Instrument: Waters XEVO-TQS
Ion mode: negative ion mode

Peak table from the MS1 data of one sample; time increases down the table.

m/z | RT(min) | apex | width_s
499.079 | 10.36 | 2.1e6 | 47
576.020 | 10.36 | 2.1e6 | 74
140.905 | 10.36 | 2.1e6 | 26
398.899 | 10.36 | 1.7e6 | 26
425.400 | 10.36 | 1.7e6 | 32
253.261 | 10.36 | 1.5e6 | 18
480.067 | 10.36 | 1.3e6 | 61
268.946 | 10.36 | 1.3e6 | 24
265.361 | 10.41 | 2.2e6 | 47
425.080 | 10.41 | 2.0e6 | 18
266.833 | 10.41 | 1.9e6 | 63
498.375 | 10.41 | 1.8e6 | 61
256.526 | 10.41 | 1.7e6 | 76
154.926 | 10.41 | 1.7e6 | 24
576.148 | 10.41 | 1.7e6 | 50
338.789 | 10.41 | 1.5e6 | 34
311.582 | 10.41 | 1.3e6 | 18
114.592 | 10.41 | 1.2e6 | 13
422.200 | 10.45 | 1.8e6 | 32
422.072 | 10.50 | 2.3e6 | 40
632.796 | 10.50 | 2.1e6 | 21
284.438 | 10.50 | 1.9e6 | 50
397.106 | 10.50 | 1.7e6 | 26
480.323 | 10.50 | 1.5e6 | 26
604.248 | 10.50 | 1.5e6 | 32
411.317 | 10.50 | 1.3e6 | 18
180.343 | 10.54 | 2.1e6 | 11
480.387 | 10.54 | 1.8e6 | 61
242.058 | 10.54 | 1.8e6 | 16
452.286 | 10.54 | 1.7e6 | 47
269.074 | 10.54 | 1.4e6 | 26
399.219 | 10.54 | 1.1e6 | 32
115.168 | 10.58 | 2.0e6 | 24
425.016 | 10.58 | 1.9e6 | 18
179.639 | 10.58 | 1.7e6 | 29
114.656 | 10.58 | 1.6e6 | 53
452.158 | 10.58 | 1.6e6 | 37
424.760 | 10.58 | 1.1e6 | 21
180.215 | 10.63 | 2.4e6 | 76
117.025 | 10.63 | 1.6e6 | 16
292.633 | 10.63 | 1.5e6 | 16
269.394 | 10.63 | 1.4e6 | 24
226.950 | 10.63 | 1.3e6 | 45
695.460 | 10.63 | 1.2e6 | 18
480.259 | 10.67 | 2.1e6 | 69
498.887 | 10.67 | 1.9e6 | 37
118.497 | 10.67 | 1.3e6 | 24
325.473 | 10.72 | 2.0e6 | 34
399.091 | 10.72 | 1.9e6 | 16
424.888 | 10.76 | 1.9e6 | 37
296.986 | 10.76 | 1.7e6 | 24
576.340 | 10.76 | 1.7e6 | 32
269.138 | 10.80 | 2.2e6 | 21
311.518 | 10.80 | 1.7e6 | 18
253.261 | 10.80 | 1.3e6 | 18
480.515 | 10.85 | 2.0e6 | 34
481.283 | 10.85 | 1.9e6 | 40
397.042 | 10.85 | 1.9e6 | 16
114.784 | 10.85 | 1.7e6 | 26
325.537 | 10.89 | 1.9e6 | 40
421.496 | 10.94 | 2.0e6 | 11
227.142 | 10.94 | 1.6e6 | 32
398.963 | 10.98 | 2.3e6 | 34
452.158 | 10.98 | 2.3e6 | 24
242.122 | 10.98 | 2.3e6 | 32
451.838 | 10.98 | 2.2e6 | 34
452.350 | 10.98 | 2.1e6 | 66
397.234 | 10.98 | 1.4e6 | 18
499.143 | 10.98 | 1.4e6 | 40
632.348 | 11.02 | 2.1e6 | 79
452.414 | 11.02 | 1.9e6 | 66
576.724 | 11.02 | 1.9e6 | 32
253.005 | 11.02 | 1.8e6 | 24
241.866 | 11.02 | 1.6e6 | 37
694.820 | 11.02 | 1.4e6 | 26
151.405 | 11.07 | 2.1e6 | 66
695.140 | 11.07 | 1.5e6 | 13
398.771 | 11.07 | 1.5e6 | 18
576.148 | 11.11 | 2.3e6 | 13
452.030 | 11.11 | 2.3e6 | 79
452.542 | 11.11 | 1.6e6 | 26
310.557 | 11.16 | 2.2e6 | 26
398.835 | 11.24 | 1.8e6 | 34
479.875 | 11.24 | 1.6e6 | 45
632.284 | 11.29 | 2.2e6 | 69
425.272 | 11.33 | 2.0e6 | 13
480.195 | 11.37 | 2.2e6 | 79
632.220 | 11.37 | 1.9e6 | 24
268.754 | 11.42 | 1.9e6 | 21
576.212 | 11.46 | 2.1e6 | 42
242.186 | 11.46 | 1.9e6 | 32
604.440 | 11.46 | 1.7e6 | 18
116.961 | 11.46 | 1.7e6 | 18
280.917 | 11.46 | 1.7e6 | 18
58.442 | 11.51 | 2.3e6 | 97
424.824 | 11.51 | 2.0e6 | 18
398.899 | 11.51 | 1.8e6 | 24
398.771 | 11.55 | 1.9e6 | 16
220.868 | 11.55 | 1.9e6 | 32
199.165 | 11.55 | 1.8e6 | 26
398.707 | 11.55 | 1.6e6 | 16
292.761 | 11.59 | 2.3e6 | 24
498.311 | 11.59 | 2.3e6 | 42
266.769 | 11.59 | 2.3e6 | 32
297.370 | 11.59 | 1.6e6 | 29
240.714 | 11.64 | 2.2e6 | 21
199.037 | 11.64 | 2.0e6 | 29
352.936 | 11.64 | 1.6e6 | 24
221.188 | 11.73 | 2.0e6 | 13
241.290 | 11.77 | 2.3e6 | 32
267.282 | 11.77 | 2.0e6 | 26
480.067 | 11.77 | 1.8e6 | 11
174.965 | 11.81 | 2.3e6 | 21
179.575 | 11.81 | 2.3e6 | 16
576.276 | 11.81 | 2.2e6 | 50
695.460 | 11.86 | 2.2e6 | 26
292.569 | 11.90 | 2.1e6 | 26
137.960 | 11.90 | 1.8e6 | 29
268.882 | 11.95 | 2.3e6 | 34
117.025 | 11.95 | 2.3e6 | 26
172.340 | 11.95 | 2.2e6 | 42
240.970 | 11.99 | 2.2e6 | 55
632.220 | 11.99 | 2.0e6 | 18
424.760 | 11.99 | 1.8e6 | 11
576.340 | 12.03 | 2.1e6 | 58
256.655 | 12.03 | 1.9e6 | 26
176.950 | 12.03 | 1.7e6 | 21
241.098 | 12.08 | 2.3e6 | 18
116.961 | 12.08 | 2.0e6 | 24
398.899 | 12.12 | 2.3e6 | 18
454.206 | 12.12 | 2.0e6 | 16
170.996 | 12.17 | 2.3e6 | 24
451.646 | 12.17 | 2.2e6 | 37
397.042 | 12.21 | 2.3e6 | 21
479.491 | 12.30 | 2.3e6 | 21
269.074 | 12.34 | 2.3e6 | 18
198.781 | 12.38 | 2.3e6 | 26
198.973 | 12.43 | 2.3e6 | 29
293.401 | 12.47 | 2.3e6 | 21
398.835 | 12.47 | 2.1e6 | 32
241.162 | 12.47 | 1.7e6 | 24
176.950 | 12.56 | 2.3e6 | 13
667.104 | 12.56 | 2.1e6 | 16
184.952 | 12.56 | 2.1e6 | 32
311.518 | 12.56 | 2.1e6 | 18
425.144 | 12.60 | 2.2e6 | 18
396.978 | 12.60 | 2.1e6 | 42
398.643 | 12.65 | 2.3e6 | 21
296.730 | 12.65 | 2.3e6 | 21
221.188 | 12.74 | 2.2e6 | 24
480.323 | 12.74 | 2.1e6 | 26
479.619 | 12.74 | 1.9e6 | 24
176.822 | 12.78 | 2.3e6 | 32
280.725 | 12.78 | 2.0e6 | 26
232.583 | 12.82 | 2.4e6 | 66
339.493 | 12.82 | 2.2e6 | 24
240.778 | 12.82 | 2.2e6 | 21
632.348 | 12.82 | 2.0e6 | 34
480.387 | 12.82 | 1.8e6 | 32
241.098 | 12.87 | 2.0e6 | 34
198.717 | 12.87 | 1.9e6 | 16
426.297 | 12.96 | 2.4e6 | 26
399.219 | 12.96 | 2.2e6 | 24
399.091 | 12.96 | 2.1e6 | 24
237.001 | 13.09 | 1.8e6 | 26
338.597 | 13.13 | 2.3e6 | 47
279.125 | 13.18 | 2.2e6 | 37
266.769 | 13.22 | 2.3e6 | 40
336.804 | 13.22 | 2.2e6 | 18
270.995 | 13.22 | 2.0e6 | 26
274.900 | 13.26 | 2.1e6 | 13
398.771 | 13.35 | 2.3e6 | 18
176.886 | 13.39 | 1.8e6 | 24
252.685 | 13.44 | 1.8e6 | 18
353.128 | 13.53 | 2.2e6 | 34
270.803 | 13.53 | 2.2e6 | 26
632.540 | 13.53 | 1.9e6 | 24
220.868 | 13.57 | 2.3e6 | 100
236.937 | 13.61 | 2.4e6 | 18
198.973 | 13.61 | 2.3e6 | 13
270.739 | 13.61 | 2.1e6 | 24
232.711 | 13.66 | 2.3e6 | 92
479.619 | 13.70 | 2.3e6 | 40
241.290 | 13.70 | 2.1e6 | 26
336.996 | 13.70 | 2.1e6 | 34
339.365 | 13.75 | 2.2e6 | 21
374.637 | 13.75 | 2.1e6 | 37
310.685 | 13.75 | 1.9e6 | 11
296.730 | 13.79 | 2.1e6 | 24
452.862 | 13.79 | 1.9e6 | 32
499.207 | 13.83 | 2.1e6 | 29
399.219 | 13.88 | 1.8e6 | 24
119.265 | 13.92 | 1.9e6 | 16
310.685 | 14.01 | 2.3e6 | 47
173.300 | 14.01 | 2.2e6 | 26
140.457 | 14.01 | 2.0e6 | 42
156.463 | 14.01 | 2.0e6 | 34
269.138 | 14.05 | 2.2e6 | 32
576.404 | 14.05 | 2.0e6 | 58
268.754 | 14.05 | 2.0e6 | 21
256.911 | 14.10 | 2.3e6 | 26
451.582 | 14.10 | 2.0e6 | 24
257.231 | 14.14 | 2.3e6 | 21
237.129 | 14.14 | 2.2e6 | 40
253.261 | 14.19 | 2.3e6 | 37
135.655 | 14.19 | 1.9e6 | 11
219.651 | 14.23 | 2.3e6 | 21
311.005 | 14.27 | 1.9e6 | 16
76.753 | 14.32 | 2.0e6 | 37
119.265 | 14.32 | 2.0e6 | 16
231.559 | 14.32 | 1.9e6 | 26
219.972 | 14.36 | 2.2e6 | 29
325.345 | 14.36 | 2.2e6 | 26
381.167 | 14.40 | 2.4e6 | 18
155.246 | 14.40 | 2.0e6 | 34
232.647 | 14.45 | 2.3e6 | 26
170.804 | 14.45 | 2.3e6 | 21
220.804 | 14.45 | 2.3e6 | 34
220.740 | 14.45 | 2.3e6 | 50
180.279 | 14.45 | 2.1e6 | 18
479.491 | 14.45 | 2.1e6 | 26
114.912 | 14.45 | 2.1e6 | 34
352.872 | 14.49 | 2.3e6 | 26
424.952 | 14.49 | 2.3e6 | 16
399.027 | 14.49 | 1.9e6 | 18
156.527 | 14.54 | 2.4e6 | 24
253.133 | 14.54 | 2.3e6 | 53
421.176 | 14.54 | 2.3e6 | 29
179.639 | 14.54 | 2.1e6 | 21
292.953 | 14.54 | 2.0e6 | 21
292.697 | 14.58 | 2.2e6 | 11
337.060 | 14.58 | 1.7e6 | 13
